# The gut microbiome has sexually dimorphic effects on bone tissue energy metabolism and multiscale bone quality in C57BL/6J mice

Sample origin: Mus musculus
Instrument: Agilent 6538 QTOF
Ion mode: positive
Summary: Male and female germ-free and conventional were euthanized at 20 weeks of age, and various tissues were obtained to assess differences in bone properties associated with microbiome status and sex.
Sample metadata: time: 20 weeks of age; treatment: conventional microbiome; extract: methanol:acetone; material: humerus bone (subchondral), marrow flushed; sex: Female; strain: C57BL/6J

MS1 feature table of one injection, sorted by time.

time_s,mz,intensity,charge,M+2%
1196,112.046,1.4e3,-,-
1196,143.995,1.4e3,-,-
1197,123.054,2.5e3,-,-
1197,215.083,1.4e3,-,-
1199,137.962,3.2e3,-,-
1199,153.000,1.4e3,-,-
1199,297.164,1.4e3,-,-
1199,110.067,1.4e3,-,-
1200,353.263,3.3e3,-,-
1200,220.927,1.9e3,-,-
1200,147.087,1.7e3,-,-
1201,150.912,1.7e3,-,-
1201,105.940,1.4e3,-,-
1203,158.976,3.7e3,-,-
1203,204.889,1.7e3,-,-
1203,305.154,1.4e3,-,-
1203,269.129,1.3e3,-,-
1203,250.174,9.6e2,-,-
1204,102.951,2.5e3,-,-
1204,177.950,2.2e3,-,-
1204,126.062,1.9e3,-,-
1204,191.933,1.5e3,-,-
1206,134.940,4.0e3,-,-
1206,138.097,2.2e3,-,-
1206,105.008,1.2e3,-,-
1206,234.902,1.1e3,-,-
1207,183.971,1.4e3,-,-
1208,178.024,1.7e3,-,-
1210,134.887,4.2e3,-,-
1210,114.955,4.2e3,-,-
1210,193.923,3.9e3,-,-
1211,158.972,3.0e3,-,-
1212,110.974,2.1e3,-,-
1212,138.961,1.8e3,-,-
1212,100.988,1.6e3,-,-
1212,297.164,1.4e3,-,-
1214,111.940,2.2e3,-,-
1214,285.276,1.9e3,-,-
1215,220.932,2.3e3,-,-
1215,139.002,1.8e3,-,-
